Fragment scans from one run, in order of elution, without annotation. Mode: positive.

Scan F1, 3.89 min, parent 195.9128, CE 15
mz: [113.9402, 114.9480, 115.0530, 130.9659, 140.0495, 149.0976, 151.9238, 159.0446, 160.9227, 171.0448, 174.2274]
intensity: [64, 34, 32, 42, 55, 38, 81, 36, 40, 47, 100]

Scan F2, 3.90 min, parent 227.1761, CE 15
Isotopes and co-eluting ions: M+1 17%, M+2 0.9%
mz: [113.0459, 142.9300, 149.9099, 152.1029, 157.0975, 167.9168, 170.0678, 170.9155, 176.9393, 186.0662, 190.9324, 193.0655, 205.8648, 209.8726]
intensity: [40, 24, 100, 28, 24, 48, 24, 26, 24, 24, 36, 30, 26, 26]

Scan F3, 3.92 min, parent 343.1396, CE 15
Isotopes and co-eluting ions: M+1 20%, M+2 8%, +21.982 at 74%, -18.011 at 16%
mz: [102.9487, 119.0863, 155.9888, 174.0326, 178.0809, 192.0584, 207.0385, 209.9189, 214.9196, 215.8185, 218.0676, 223.0626, 250.2495, 286.0210]
intensity: [41, 41, 40, 37, 53, 48, 37, 40, 47, 49, 52, 100, 59, 40]

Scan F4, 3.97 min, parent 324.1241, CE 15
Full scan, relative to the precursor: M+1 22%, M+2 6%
mz: [105.0713, 111.9824, 128.0619, 135.0149, 140.9240, 174.0375, 182.0872, 193.8824, 208.8765, 209.8721, 220.8809, 227.8836, 240.8282, 245.8960]
intensity: [10, 17, 10, 11, 9, 10, 10, 11, 15, 100, 10, 29, 15, 25]

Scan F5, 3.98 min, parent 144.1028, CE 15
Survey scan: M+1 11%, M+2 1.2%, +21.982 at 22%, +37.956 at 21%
mz: [103.0568, 104.0626, 128.0659]
intensity: [100, 65, 90]

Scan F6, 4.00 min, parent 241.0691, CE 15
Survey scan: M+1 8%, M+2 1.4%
mz: [105.0706, 114.9502, 133.9111, 140.9584, 142.0692, 151.9254, 153.9956, 158.9303, 159.0154, 173.9260, 198.9429, 208.0775, 209.8731, 227.1158]
intensity: [100, 52, 44, 58, 50, 46, 52, 72, 94, 96, 58, 46, 54, 60]

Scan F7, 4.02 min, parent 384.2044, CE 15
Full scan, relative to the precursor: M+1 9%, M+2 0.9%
mz: [163.0477, 167.9196, 173.1342, 207.8789, 209.0120, 209.0505, 213.0410, 263.0353, 295.2987, 335.1495, 336.7234, 380.8522, 384.1995, 384.2079]
intensity: [22, 12, 12, 12, 9, 9, 10, 10, 10, 12, 11, 12, 80, 100]

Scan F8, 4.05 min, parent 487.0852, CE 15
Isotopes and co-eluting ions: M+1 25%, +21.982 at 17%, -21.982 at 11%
mz: [137.0050, 178.0692, 249.1157, 269.9566, 276.1611, 288.0985, 288.8254, 293.1058, 311.0532, 314.0659, 392.9239, 432.2046, 461.5612, 479.2215]
intensity: [51, 46, 100, 72, 42, 42, 45, 46, 63, 42, 58, 43, 54, 47]

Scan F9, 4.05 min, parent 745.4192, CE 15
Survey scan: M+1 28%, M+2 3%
mz: [263.0559, 317.9178, 322.0589, 431.0147, 447.2176, 468.8976, 523.9598, 583.9926, 608.6982, 623.8351, 645.4642, 671.1328, 694.0854, 745.4149]
intensity: [42, 53, 64, 38, 42, 47, 62, 48, 44, 39, 38, 51, 100, 41]

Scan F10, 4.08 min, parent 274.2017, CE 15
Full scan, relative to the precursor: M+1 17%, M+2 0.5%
mz: [111.9813, 132.9054, 133.9136, 147.0487, 147.9138, 150.9149, 151.9197, 168.0437, 173.0252, 183.0942, 215.7984, 216.1322, 267.8553, 270.9053]
intensity: [36, 100, 76, 45, 36, 71, 54, 49, 34, 38, 51, 45, 37, 46]

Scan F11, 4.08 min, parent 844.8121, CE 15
mz: [286.1748, 314.2062, 357.1569, 449.2257, 461.7420, 542.7449, 604.3565, 630.5159, 648.4576, 673.3141, 721.7346, 742.3377, 778.7925, 807.1796]
intensity: [44, 35, 43, 43, 34, 47, 48, 44, 74, 34, 52, 32, 70, 100]

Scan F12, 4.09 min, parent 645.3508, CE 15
mz: [290.9856, 306.9566, 338.1419, 353.1297, 360.0319, 371.9766, 405.3519, 452.3345, 454.7456, 470.1933, 512.3934, 525.2435, 565.4519, 645.3502]
intensity: [29, 17, 15, 18, 15, 16, 33, 17, 14, 16, 17, 14, 15, 100]

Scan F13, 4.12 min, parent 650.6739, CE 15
mz: [255.0507, 340.9798, 349.0955, 392.0452, 427.0419, 459.5491, 487.2676, 554.1289, 554.3199, 593.2519, 614.3080, 614.6576, 623.9908, 650.6809]
intensity: [42, 45, 54, 35, 47, 100, 37, 35, 43, 41, 36, 57, 54, 52]

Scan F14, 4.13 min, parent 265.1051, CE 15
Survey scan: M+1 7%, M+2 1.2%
mz: [139.0578, 150.9150, 151.9241, 153.0238, 161.9002, 165.0240, 177.0554, 178.0080, 179.0324, 183.0352, 185.1297, 206.1109, 209.0489, 227.0586]
intensity: [29, 42, 33, 100, 31, 84, 48, 32, 36, 33, 28, 31, 100, 63]

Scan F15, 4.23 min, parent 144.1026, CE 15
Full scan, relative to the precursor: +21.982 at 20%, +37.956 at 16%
mz: [106.0205, 133.0904, 134.0993, 144.1045]
intensity: [11, 14, 13, 100]

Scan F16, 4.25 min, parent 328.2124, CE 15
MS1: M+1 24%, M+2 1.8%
mz: [106.0772, 107.0864, 124.0067, 145.1008, 159.0815, 208.8907, 209.8743, 211.8686, 222.0101, 227.8822, 227.8878, 245.8967, 247.8401, 249.8312]
intensity: [22, 56, 33, 28, 23, 23, 100, 24, 23, 60, 84, 26, 26, 29]

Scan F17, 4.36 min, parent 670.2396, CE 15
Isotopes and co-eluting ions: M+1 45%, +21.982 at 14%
mz: [140.9871, 156.9824, 210.0087, 214.9906, 279.0991, 280.0870, 281.0906, 281.0958, 283.0997, 295.0668, 298.0996, 342.0879, 384.0949, 495.2128]
intensity: [11, 10, 10, 11, 10, 100, 30, 29, 10, 9, 59, 40, 12, 14]

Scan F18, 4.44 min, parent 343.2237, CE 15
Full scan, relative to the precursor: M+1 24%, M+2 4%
mz: [117.0713, 136.0502, 173.0307, 180.0749, 199.0448, 209.8731, 225.8518, 226.0035, 250.8379, 260.0188, 276.9388, 286.8311, 309.1852, 343.2233]
intensity: [62, 71, 87, 91, 67, 100, 62, 64, 78, 73, 62, 73, 67, 87]

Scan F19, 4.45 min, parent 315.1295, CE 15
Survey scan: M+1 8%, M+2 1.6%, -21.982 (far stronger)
mz: [140.9567, 147.0513, 163.0172, 197.0640, 198.8260, 209.1353, 211.9562, 229.8477, 231.0716, 234.8728, 239.8271, 240.0868, 245.8883, 255.8627]
intensity: [56, 44, 49, 37, 61, 47, 39, 100, 41, 44, 49, 41, 44, 46]

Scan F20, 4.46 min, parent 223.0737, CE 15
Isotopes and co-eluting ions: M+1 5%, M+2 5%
mz: [119.0208, 119.0770, 127.9936, 130.9148, 132.9054, 146.0608, 147.9139, 149.9062, 151.9224, 165.9223, 167.9187, 191.0053, 195.9121, 203.0908]
intensity: [28, 67, 46, 51, 88, 30, 49, 100, 26, 61, 26, 33, 54, 65]

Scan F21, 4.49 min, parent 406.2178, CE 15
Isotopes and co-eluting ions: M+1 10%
mz: [158.8655, 181.8927, 195.1231, 209.9515, 233.1518, 248.8318, 262.1857, 264.8032, 283.0939, 297.8544, 338.0724, 369.2858, 400.7423, 406.2194]
intensity: [5, 5, 5, 6, 8, 5, 7, 7, 6, 8, 5, 6, 10, 100]

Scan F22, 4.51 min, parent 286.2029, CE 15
mz: [115.9836, 130.1118, 130.9110, 138.9363, 144.8728, 160.0091, 178.8565, 183.9648, 187.8745, 209.8759, 210.8737, 226.1771, 227.8851, 237.1628]
intensity: [8, 7, 10, 8, 7, 11, 13, 7, 8, 100, 8, 7, 20, 8]

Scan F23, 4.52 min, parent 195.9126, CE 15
mz: [110.9718, 113.9638, 118.0381, 120.9561, 128.0621, 140.9137, 141.0727, 143.0856, 154.9513, 156.9742, 159.0705, 167.0713, 170.2145, 180.0916]
intensity: [40, 94, 44, 67, 100, 38, 88, 81, 40, 46, 54, 83, 40, 42]

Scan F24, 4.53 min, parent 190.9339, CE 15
mz: [105.0744, 107.0506, 107.0874, 110.9724, 112.9230, 128.0639, 133.1006, 134.8948, 135.0465, 149.0877, 154.9926, 157.1058, 178.0765, 186.0217]
intensity: [98, 73, 53, 45, 47, 39, 37, 67, 100, 43, 57, 47, 27, 35]

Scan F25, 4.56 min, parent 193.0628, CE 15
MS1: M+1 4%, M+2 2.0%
mz: [107.0490, 113.9421, 113.9648, 118.0714, 118.1159, 139.0583, 159.1147, 165.0725, 172.8751, 178.0765]
intensity: [63, 57, 60, 73, 67, 60, 66, 100, 63, 47]

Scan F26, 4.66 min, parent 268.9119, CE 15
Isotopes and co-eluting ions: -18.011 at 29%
mz: [128.0628, 131.9606, 133.9717, 138.0639, 148.9241, 149.9238, 150.9145, 169.1003, 169.9312, 173.9978, 174.9044, 210.8832, 226.1003, 242.0564]
intensity: [43, 46, 48, 45, 84, 43, 100, 57, 76, 88, 53, 56, 41, 41]

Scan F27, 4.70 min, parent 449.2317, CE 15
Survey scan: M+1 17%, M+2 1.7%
mz: [121.0649, 142.0791, 199.0201, 273.9035, 274.1456, 304.1001, 309.7693, 324.7928, 328.7976, 334.1776, 360.2324, 384.9760, 386.0784, 449.2317]
intensity: [22, 17, 30, 18, 17, 20, 49, 18, 17, 18, 19, 24, 21, 100]

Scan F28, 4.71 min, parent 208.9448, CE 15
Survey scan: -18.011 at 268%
mz: [105.0728, 120.9600, 126.9497, 132.9048, 149.9098, 150.9085, 150.9169, 154.9087, 158.0990, 163.1155, 171.0497, 190.9303, 194.0973, 195.9084]
intensity: [26, 62, 23, 100, 55, 32, 42, 22, 26, 23, 26, 21, 22, 24]

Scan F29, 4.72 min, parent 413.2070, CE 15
mz: [110.9748, 147.9989, 198.9776, 214.1762, 218.0276, 248.0968, 258.8198, 266.0339, 271.8929, 291.8237, 293.0810, 298.8365, 357.0742, 368.2238]
intensity: [100, 42, 56, 52, 61, 52, 58, 44, 53, 52, 48, 58, 69, 52]

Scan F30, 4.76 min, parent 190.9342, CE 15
mz: [106.0734, 106.8591, 107.0505, 110.0705, 114.9597, 122.8398, 123.9955, 129.1455, 134.9151, 157.8787, 159.0610, 164.2082, 174.0125, 184.8462]
intensity: [83, 47, 44, 96, 52, 81, 54, 60, 81, 42, 100, 64, 58, 69]

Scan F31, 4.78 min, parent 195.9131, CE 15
mz: [113.9662, 117.9337, 124.0503, 126.0641, 128.0615, 136.9351, 140.0778, 141.8383, 155.0880, 158.9622, 167.0844, 180.0434]
intensity: [53, 33, 76, 31, 100, 87, 76, 73, 58, 33, 40, 44]

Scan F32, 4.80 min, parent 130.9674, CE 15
mz: [104.0617, 117.0589, 117.9645, 124.9648, 128.0609]
intensity: [100, 58, 62, 55, 50]

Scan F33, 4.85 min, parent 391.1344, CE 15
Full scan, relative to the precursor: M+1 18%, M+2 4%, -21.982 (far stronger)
mz: [118.9698, 153.0210, 192.9228, 197.0832, 213.9720, 215.0773, 231.9609, 262.9219, 267.1393, 268.1071, 290.0747, 300.0804, 373.1022, 391.1332]
intensity: [29, 23, 24, 75, 33, 26, 32, 24, 29, 25, 29, 55, 32, 100]

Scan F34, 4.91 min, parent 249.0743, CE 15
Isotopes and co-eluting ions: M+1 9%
mz: [132.9035, 133.0275, 133.9063, 133.9115, 134.9120, 149.9060, 150.9071, 150.9169, 167.9172, 177.1232, 178.9128, 190.9334, 197.1344, 210.1426]
intensity: [69, 12, 9, 14, 23, 100, 15, 48, 57, 10, 9, 36, 11, 13]

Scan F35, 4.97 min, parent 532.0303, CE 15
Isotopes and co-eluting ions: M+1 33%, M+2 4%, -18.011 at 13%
mz: [177.9695, 179.9531, 202.0108, 250.9530, 265.9556, 266.9543, 312.9872, 328.0083, 354.9826, 355.9980, 359.2238, 416.0204, 420.1646, 428.0182]
intensity: [37, 32, 43, 44, 90, 35, 36, 34, 53, 100, 36, 90, 40, 89]

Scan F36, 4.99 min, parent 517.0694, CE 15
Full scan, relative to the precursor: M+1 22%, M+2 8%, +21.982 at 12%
mz: [236.0741, 238.8766, 276.0847, 278.9396, 309.0859, 313.0142, 341.0284, 341.0370, 341.1961, 405.4168, 417.9682, 435.9198, 472.1514, 487.2695]
intensity: [46, 33, 42, 60, 37, 30, 56, 100, 81, 43, 45, 72, 37, 41]

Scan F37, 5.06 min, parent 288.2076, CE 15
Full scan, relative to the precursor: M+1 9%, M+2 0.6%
mz: [105.0697, 145.1059, 159.0841, 161.0975, 161.1308, 177.0529, 191.9306, 198.0105, 201.8917, 227.1297, 227.8772, 229.8756, 251.1384, 257.0646]
intensity: [19, 100, 37, 26, 22, 22, 34, 27, 19, 28, 21, 22, 19, 19]

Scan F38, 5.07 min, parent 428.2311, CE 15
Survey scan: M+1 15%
mz: [104.9941, 105.0709, 114.1037, 172.1034, 186.9104, 190.0920, 209.0857, 242.0438, 255.1534, 286.7944, 318.8227, 326.7978, 327.9226, 428.2310]
intensity: [9, 9, 13, 9, 9, 14, 9, 8, 15, 10, 10, 14, 8, 100]

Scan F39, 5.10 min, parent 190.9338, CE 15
mz: [100.9318, 107.0500, 108.1303, 113.9155, 118.0287, 135.0442, 135.0493, 147.1202, 151.0777, 179.0885]
intensity: [32, 61, 53, 78, 93, 16, 100, 51, 61, 38]

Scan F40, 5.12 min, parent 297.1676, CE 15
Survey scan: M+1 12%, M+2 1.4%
mz: [133.1004, 133.9301, 151.0254, 158.9298, 159.1147, 159.9976, 166.9374, 172.9905, 209.8771, 210.8836, 219.0318, 230.8792, 256.9641, 275.2755]
intensity: [48, 54, 100, 70, 61, 46, 44, 54, 48, 95, 58, 49, 41, 46]

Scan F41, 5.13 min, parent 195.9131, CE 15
mz: [110.9769, 127.9026, 128.9526, 138.9665, 182.0587]
intensity: [74, 79, 38, 60, 100]

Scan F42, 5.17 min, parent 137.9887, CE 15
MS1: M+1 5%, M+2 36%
mz: [128.0117]
intensity: [100]

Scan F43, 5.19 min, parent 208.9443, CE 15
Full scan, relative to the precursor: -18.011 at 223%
mz: [123.0466, 126.8839, 126.9466, 132.9015, 132.9063, 149.0990, 149.9078, 150.9129, 151.8977, 152.0381, 155.0879, 169.9220, 187.9183]
intensity: [55, 22, 21, 37, 100, 42, 67, 22, 37, 36, 64, 54, 22]

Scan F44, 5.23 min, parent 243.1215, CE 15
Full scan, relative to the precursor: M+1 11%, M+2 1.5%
mz: [101.9797, 131.1585, 134.9461, 152.9870, 156.0224, 162.9906, 188.0902, 203.9888, 204.7620, 218.8035, 220.8956, 226.2146, 237.0583, 243.1223]
intensity: [58, 100, 31, 49, 31, 31, 46, 41, 38, 51, 40, 42, 34, 61]

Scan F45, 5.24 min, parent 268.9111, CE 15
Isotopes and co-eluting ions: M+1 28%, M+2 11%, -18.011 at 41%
mz: [112.9224, 114.9025, 120.9455, 132.9050, 134.9043, 142.0770, 149.9061, 150.9141, 166.9346, 167.9187, 168.9241, 172.9790, 178.0779, 259.8591]
intensity: [84, 45, 45, 100, 57, 38, 40, 59, 52, 40, 38, 37, 38, 38]

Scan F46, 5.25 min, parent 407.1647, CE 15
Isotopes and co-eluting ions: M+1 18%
mz: [182.1110, 191.0151, 193.0343, 206.8626, 233.0211, 233.0293, 234.1586, 235.0401, 275.8068, 305.3422, 318.9828, 320.7960, 328.0232, 362.1595]
intensity: [39, 44, 43, 55, 45, 100, 59, 62, 48, 46, 77, 53, 42, 61]

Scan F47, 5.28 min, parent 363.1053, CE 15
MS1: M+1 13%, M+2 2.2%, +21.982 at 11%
mz: [174.1249, 189.8688, 198.0933, 203.8537, 213.8468, 231.0069, 246.0065, 262.8224, 276.0834, 288.1504, 303.0043, 320.8026, 323.1827, 363.1102]
intensity: [79, 79, 98, 100, 71, 75, 71, 71, 90, 73, 81, 81, 88, 71]

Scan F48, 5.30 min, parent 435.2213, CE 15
mz: [118.9755, 143.0504, 150.0692, 162.0865, 205.1443, 240.0188, 246.8120, 275.0979, 279.9585, 326.9931, 336.1141, 360.8576, 371.7609, 435.2186]
intensity: [12, 15, 20, 13, 11, 11, 15, 13, 14, 15, 12, 11, 11, 100]

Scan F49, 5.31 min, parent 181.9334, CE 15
mz: [105.0697, 116.9079, 124.0538, 128.0311, 133.0675, 137.0425, 153.0667, 163.1160, 164.0647, 165.0737, 171.0155]
intensity: [72, 49, 54, 87, 100, 48, 38, 49, 92, 82, 72]

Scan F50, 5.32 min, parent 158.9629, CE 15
mz: [103.0533, 133.0677, 149.8429, 151.0053]
intensity: [81, 100, 92, 97]

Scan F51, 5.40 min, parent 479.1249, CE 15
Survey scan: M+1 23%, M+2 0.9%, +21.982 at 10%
mz: [139.9893, 153.0230, 180.8940, 257.0929, 303.0916, 304.0967, 311.3874, 321.0959, 321.1044, 333.7942, 342.6570, 398.7262, 479.1189, 479.1320]
intensity: [8, 19, 7, 9, 100, 24, 9, 9, 18, 10, 11, 8, 18, 10]

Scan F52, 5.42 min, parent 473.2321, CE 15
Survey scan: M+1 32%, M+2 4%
mz: [108.0923, 117.0629, 131.0863, 144.1861, 149.0961, 209.7825, 241.1400, 242.1384, 245.2183, 251.1254, 297.1664, 307.8460, 364.2548, 473.2340]
intensity: [12, 10, 21, 10, 14, 16, 12, 12, 13, 20, 12, 10, 12, 100]

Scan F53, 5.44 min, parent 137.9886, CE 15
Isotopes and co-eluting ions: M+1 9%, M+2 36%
mz: [114.0569]
intensity: [100]

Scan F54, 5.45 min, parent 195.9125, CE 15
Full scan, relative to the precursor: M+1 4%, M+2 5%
mz: [110.0340, 110.0706, 120.9517, 124.0863, 133.9160, 139.0408, 140.0407, 149.9070, 151.0455, 154.0646, 163.0768]
intensity: [61, 33, 63, 33, 35, 100, 30, 33, 54, 57, 72]

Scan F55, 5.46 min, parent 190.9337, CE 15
mz: [107.0493, 108.0517, 111.9664, 116.9341, 121.0294, 131.0499, 133.0300, 134.0612, 135.0465, 135.0796, 139.0406, 155.0660, 172.8611, 173.0970]
intensity: [37, 98, 49, 37, 68, 37, 54, 37, 37, 76, 46, 93, 100, 46]

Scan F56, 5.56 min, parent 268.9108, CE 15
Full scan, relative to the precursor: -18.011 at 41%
mz: [114.9610, 132.9043, 149.9061, 153.0247, 155.0385, 159.0431, 166.9352, 167.8776, 168.8360, 177.9205, 200.0237, 204.8313, 212.8668, 214.0036]
intensity: [42, 59, 41, 41, 51, 45, 100, 36, 51, 53, 40, 60, 54, 54]

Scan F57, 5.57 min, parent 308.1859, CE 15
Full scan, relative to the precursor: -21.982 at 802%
mz: [119.0859, 145.1044, 146.0668, 165.0933, 180.8654, 207.8814, 209.8742, 210.8708, 210.8817, 227.8834, 245.8972, 249.1156, 250.1160, 250.8999]
intensity: [6, 6, 5, 4, 4, 7, 100, 16, 21, 19, 8, 6, 5, 33]

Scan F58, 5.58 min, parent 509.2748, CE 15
mz: [131.0208, 174.0123, 181.0336, 212.9377, 323.6916, 325.7021, 331.9192, 334.1747, 351.1107, 450.1430, 453.0040, 475.8249, 494.9980, 509.2710]
intensity: [8, 7, 11, 10, 8, 10, 16, 8, 14, 8, 8, 9, 8, 100]

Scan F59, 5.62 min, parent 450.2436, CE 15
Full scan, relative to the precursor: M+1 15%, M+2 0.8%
mz: [133.0954, 166.0679, 199.0229, 200.0289, 262.1001, 274.1454, 276.1645, 277.1781, 330.0195, 358.9973, 372.9917, 403.4517, 408.7232, 450.2432]
intensity: [1, 1, 1, 1, 1, 2, 4, 2, 1, 1, 1, 1, 1, 100]

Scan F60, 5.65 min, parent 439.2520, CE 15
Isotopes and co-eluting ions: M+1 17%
mz: [110.9794, 113.9402, 123.0844, 133.1054, 141.0205, 189.0926, 204.0756, 221.0807, 228.0039, 228.0405, 245.1176, 252.0082, 355.2138, 402.0701]
intensity: [66, 51, 100, 82, 51, 54, 53, 65, 63, 66, 85, 71, 68, 66]

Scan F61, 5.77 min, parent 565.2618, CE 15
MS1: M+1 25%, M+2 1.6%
mz: [389.2307, 390.2344, 391.2366, 565.2631]
intensity: [100, 25, 6, 25]

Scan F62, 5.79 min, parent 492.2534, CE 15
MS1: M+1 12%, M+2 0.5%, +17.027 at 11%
mz: [174.0122, 194.0914, 198.8443, 209.0592, 280.1953, 280.8871, 283.9182, 310.8587, 317.1329, 361.9703, 367.1173, 393.1031, 408.9600, 492.2590]
intensity: [45, 100, 62, 64, 52, 59, 45, 73, 68, 79, 48, 48, 58, 76]

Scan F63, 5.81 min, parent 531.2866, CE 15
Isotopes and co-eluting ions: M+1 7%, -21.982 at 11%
mz: [189.8478, 252.0265, 268.1209, 298.0843, 311.0600, 319.7595, 329.0642, 329.0747, 337.2741, 344.0905, 359.1130, 389.6508, 524.0005, 531.2877]
intensity: [5, 3, 5, 5, 3, 3, 29, 8, 4, 6, 62, 3, 4, 100]

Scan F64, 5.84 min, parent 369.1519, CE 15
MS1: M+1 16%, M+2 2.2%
mz: [105.0725, 109.1029, 137.0739, 172.0945, 201.0971, 204.0119, 204.8324, 240.1089, 242.9735, 290.9948, 295.8964, 313.1124, 319.1016, 369.1519]
intensity: [56, 100, 37, 47, 91, 48, 60, 96, 44, 44, 45, 40, 49, 52]

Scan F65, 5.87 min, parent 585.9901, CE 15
mz: [110.9917, 126.9705, 228.0632, 235.0089, 242.0104, 495.2133, 504.9363, 508.0723, 509.1637, 510.2728, 515.7657, 537.6876, 553.3072, 560.7070]
intensity: [32, 44, 36, 32, 28, 37, 30, 52, 54, 35, 86, 34, 67, 100]

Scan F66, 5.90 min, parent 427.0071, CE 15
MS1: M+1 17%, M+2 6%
mz: [121.0994, 133.8747, 165.0554, 175.1472, 203.0356, 341.0351, 347.0486, 347.0552, 348.0524, 349.0575, 366.1342, 389.0679, 389.2293, 427.0060]
intensity: [6, 5, 9, 6, 4, 5, 100, 26, 17, 12, 5, 5, 6, 40]

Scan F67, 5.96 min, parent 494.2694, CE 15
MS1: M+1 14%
mz: [151.0754, 269.1313, 271.1572, 313.9921, 335.1931, 365.3756, 381.8143, 406.0717, 425.6783, 432.3907, 449.1474, 463.6908, 478.1652, 494.2694]
intensity: [2, 2, 1, 1, 1, 2, 1, 2, 3, 1, 2, 2, 1, 100]

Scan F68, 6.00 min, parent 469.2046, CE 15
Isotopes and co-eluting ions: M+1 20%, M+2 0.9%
mz: [137.0990, 147.0120, 155.0851, 165.0918, 203.0768, 215.1066, 245.1197, 291.1282, 293.1759, 296.1203, 296.1284, 308.1595, 319.0195, 323.1371]
intensity: [21, 7, 5, 100, 5, 5, 5, 5, 15, 11, 23, 8, 5, 6]

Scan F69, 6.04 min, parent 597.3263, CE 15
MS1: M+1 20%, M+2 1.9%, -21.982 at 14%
mz: [269.1277, 312.2673, 321.1626, 409.1743, 421.0992, 428.4911, 447.9786, 502.5005, 531.2509, 532.1353, 552.2015, 560.8090, 584.6064, 597.3268]
intensity: [2, 1, 2, 1, 1, 1, 1, 2, 2, 1, 2, 2, 1, 100]

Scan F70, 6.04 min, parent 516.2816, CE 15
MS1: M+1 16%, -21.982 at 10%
mz: [143.9890, 146.0698, 159.1133, 186.0941, 207.8860, 214.9811, 217.0889, 229.8043, 232.1094, 308.1105, 343.1437, 454.9363, 459.2159, 516.2838]
intensity: [6, 6, 6, 9, 7, 9, 6, 6, 7, 7, 6, 9, 11, 100]

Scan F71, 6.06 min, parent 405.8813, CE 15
mz: [119.0871, 193.0318, 195.1161, 207.1208, 209.0309, 210.0318, 233.0269, 235.0368, 276.0709, 362.1987, 363.1788, 365.1275, 366.8022, 389.0865]
intensity: [56, 100, 51, 56, 48, 49, 52, 79, 71, 48, 61, 65, 73, 47]

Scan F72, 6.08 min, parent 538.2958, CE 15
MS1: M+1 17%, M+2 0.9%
mz: [150.0843, 158.0626, 186.7843, 329.3504, 334.9442, 386.4182, 386.7267, 426.1379, 457.3805, 472.1742, 502.7544, 510.2753, 523.5903, 538.2968]
intensity: [4, 4, 3, 3, 3, 2, 3, 3, 3, 2, 3, 3, 4, 100]

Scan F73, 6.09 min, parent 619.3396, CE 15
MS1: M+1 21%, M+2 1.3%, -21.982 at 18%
mz: [134.0921, 143.8269, 267.0345, 304.0471, 309.1602, 340.1088, 376.1566, 378.0052, 399.7553, 421.2234, 472.4445, 589.6746, 613.9673, 619.3396]
intensity: [4, 4, 4, 4, 4, 4, 5, 4, 8, 4, 5, 4, 7, 100]

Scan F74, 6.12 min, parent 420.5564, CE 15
mz: [126.0218, 129.0722, 149.1311, 151.0757, 167.0888, 195.0815, 214.0539, 218.0775, 239.9656, 250.1268, 277.9494, 295.1147, 314.3708, 322.9885]
intensity: [24, 31, 32, 100, 36, 25, 25, 30, 28, 25, 25, 30, 30, 29]

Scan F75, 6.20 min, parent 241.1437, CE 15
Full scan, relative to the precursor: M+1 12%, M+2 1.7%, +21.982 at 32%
mz: [105.9168, 111.9636, 116.0658, 121.1042, 129.0560, 156.0924, 164.0378, 171.0810, 180.0932, 184.1080, 190.9334, 195.1337, 204.0774, 233.1611]
intensity: [84, 94, 73, 97, 88, 61, 58, 58, 82, 70, 60, 85, 88, 100]

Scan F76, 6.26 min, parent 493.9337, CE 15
mz: [135.1193, 199.9802, 207.0701, 222.0242, 303.1299, 317.1375, 319.1234, 321.2025, 348.1319, 357.1429, 396.7109, 401.1585, 476.1677, 493.9398]
intensity: [65, 87, 48, 100, 49, 53, 64, 53, 79, 57, 95, 47, 49, 59]

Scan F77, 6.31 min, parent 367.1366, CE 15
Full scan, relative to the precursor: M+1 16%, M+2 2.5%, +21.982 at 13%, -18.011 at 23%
mz: [109.9822, 119.0875, 143.0033, 148.0813, 151.1083, 174.1362, 175.1160, 205.9991, 217.8304, 236.1568, 270.1956, 287.0551, 287.8600, 325.1523]
intensity: [33, 57, 100, 38, 35, 35, 41, 35, 44, 37, 60, 51, 73, 53]

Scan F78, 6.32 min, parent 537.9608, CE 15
mz: [121.0670, 149.1343, 169.1051, 229.1240, 243.1740, 269.1917, 271.2011, 283.2028, 293.1916, 299.2020, 311.1943, 329.2117, 347.2161, 347.2231]
intensity: [17, 11, 18, 15, 14, 21, 15, 12, 15, 16, 14, 100, 29, 85]

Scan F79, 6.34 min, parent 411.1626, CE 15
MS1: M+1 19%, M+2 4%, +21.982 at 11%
mz: [105.0706, 107.0882, 119.0835, 131.0877, 135.0814, 149.0637, 190.0495, 234.1172, 235.1300, 239.1612, 290.1046, 301.1379, 319.2484, 337.2489]
intensity: [100, 47, 57, 78, 79, 43, 48, 58, 47, 53, 68, 65, 75, 45]

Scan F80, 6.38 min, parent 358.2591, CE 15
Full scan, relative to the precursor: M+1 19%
mz: [121.1001, 131.0509, 134.0619, 137.0967, 138.0939, 141.0713, 159.1135, 162.0225, 176.0277, 201.0634, 218.1379, 245.0442, 275.0618, 358.2577]
intensity: [100, 39, 60, 34, 39, 37, 39, 34, 35, 41, 48, 34, 35, 87]

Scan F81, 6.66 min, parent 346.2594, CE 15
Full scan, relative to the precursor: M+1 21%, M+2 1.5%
mz: [102.9864, 116.0514, 123.1161, 144.1039, 157.1076, 165.0716, 227.1191, 231.0668, 245.0841, 255.0785, 265.1932, 285.1705, 296.8524, 327.1592]
intensity: [100, 42, 38, 55, 34, 48, 43, 46, 47, 34, 33, 38, 47, 61]

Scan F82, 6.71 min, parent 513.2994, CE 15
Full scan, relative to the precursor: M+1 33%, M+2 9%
mz: [130.0879, 131.0894, 133.1030, 144.1027, 169.0653, 203.1824, 274.1117, 303.1768, 306.9913, 333.2054, 439.1452, 446.4649, 499.2126, 513.2998]
intensity: [7, 4, 15, 12, 7, 6, 5, 4, 10, 5, 4, 5, 4, 100]

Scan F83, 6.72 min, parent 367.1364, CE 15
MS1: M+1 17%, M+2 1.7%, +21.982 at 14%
mz: [107.0877, 123.0725, 157.1031, 167.0914, 167.9882, 181.0152, 195.1147, 197.1343, 199.0192, 267.0700, 271.2085, 280.1600, 284.0539, 329.0883]
intensity: [58, 43, 40, 49, 39, 34, 51, 46, 100, 38, 37, 40, 55, 55]

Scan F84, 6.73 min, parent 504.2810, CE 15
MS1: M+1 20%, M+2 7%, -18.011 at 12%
mz: [329.1725, 330.1760]
intensity: [100, 35]

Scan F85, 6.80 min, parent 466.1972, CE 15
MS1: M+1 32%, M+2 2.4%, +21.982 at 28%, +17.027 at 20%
mz: [120.0158, 133.1018, 148.0788, 163.1139, 174.0777, 225.0999, 258.1594, 275.1313, 275.1974, 291.1263, 291.1527, 291.1940, 301.0954, 343.1669]
intensity: [67, 73, 100, 62, 73, 62, 85, 75, 60, 78, 68, 82, 73, 67]

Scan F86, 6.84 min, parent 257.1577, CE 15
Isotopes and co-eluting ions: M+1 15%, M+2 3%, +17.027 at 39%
mz: [117.0685, 128.0658, 132.8283, 135.9242, 136.9212, 154.9860, 162.0672, 167.1620, 170.0310, 183.8818, 213.8588, 220.1032, 238.0756, 239.8511]
intensity: [42, 67, 66, 45, 46, 41, 80, 58, 41, 54, 52, 64, 68, 100]

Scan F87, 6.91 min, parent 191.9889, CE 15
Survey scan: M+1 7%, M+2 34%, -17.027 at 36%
mz: [105.0034, 105.0742, 107.0504, 110.9991, 113.9656, 118.9503, 127.0504, 147.0831, 151.0547, 175.0431, 176.9352, 179.0856, 181.1036, 185.9250]
intensity: [51, 46, 66, 75, 37, 59, 100, 90, 46, 63, 34, 46, 83, 44]

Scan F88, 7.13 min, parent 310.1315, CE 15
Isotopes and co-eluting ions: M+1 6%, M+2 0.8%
mz: [115.0559, 131.0842, 157.1010, 159.0811, 164.0783, 181.1043, 205.1968, 209.8722, 211.1128, 219.0959, 227.8849, 228.1122, 250.9022, 251.9033]
intensity: [30, 38, 24, 100, 16, 17, 18, 56, 25, 20, 43, 18, 17, 20]

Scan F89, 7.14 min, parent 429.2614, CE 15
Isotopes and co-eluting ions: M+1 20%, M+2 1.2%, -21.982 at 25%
mz: [119.0858, 121.1018, 133.1030, 144.0927, 145.1019, 147.1154, 159.1169, 173.1329, 187.1487, 199.1447, 210.1216, 321.2715, 403.3451, 429.2623]
intensity: [41, 23, 22, 22, 44, 35, 25, 36, 22, 28, 22, 29, 42, 100]

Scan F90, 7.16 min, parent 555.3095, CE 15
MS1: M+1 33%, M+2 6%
mz: [117.0705, 196.9581, 200.9048, 223.1557, 231.1532, 239.0101, 258.7253, 283.2438, 381.2256, 383.2199, 419.2334, 498.7096, 514.3136, 555.3108]
intensity: [52, 36, 38, 84, 33, 48, 33, 44, 41, 47, 34, 46, 43, 100]

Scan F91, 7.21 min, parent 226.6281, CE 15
mz: [117.0713, 128.0114, 134.0957, 139.9878, 145.1033, 148.0867, 156.0914, 165.0733, 172.1199, 197.0390, 198.0742, 211.0550]
intensity: [61, 33, 39, 34, 59, 45, 41, 43, 100, 33, 43, 74]

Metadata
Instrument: Waters SYNAPT G2-S
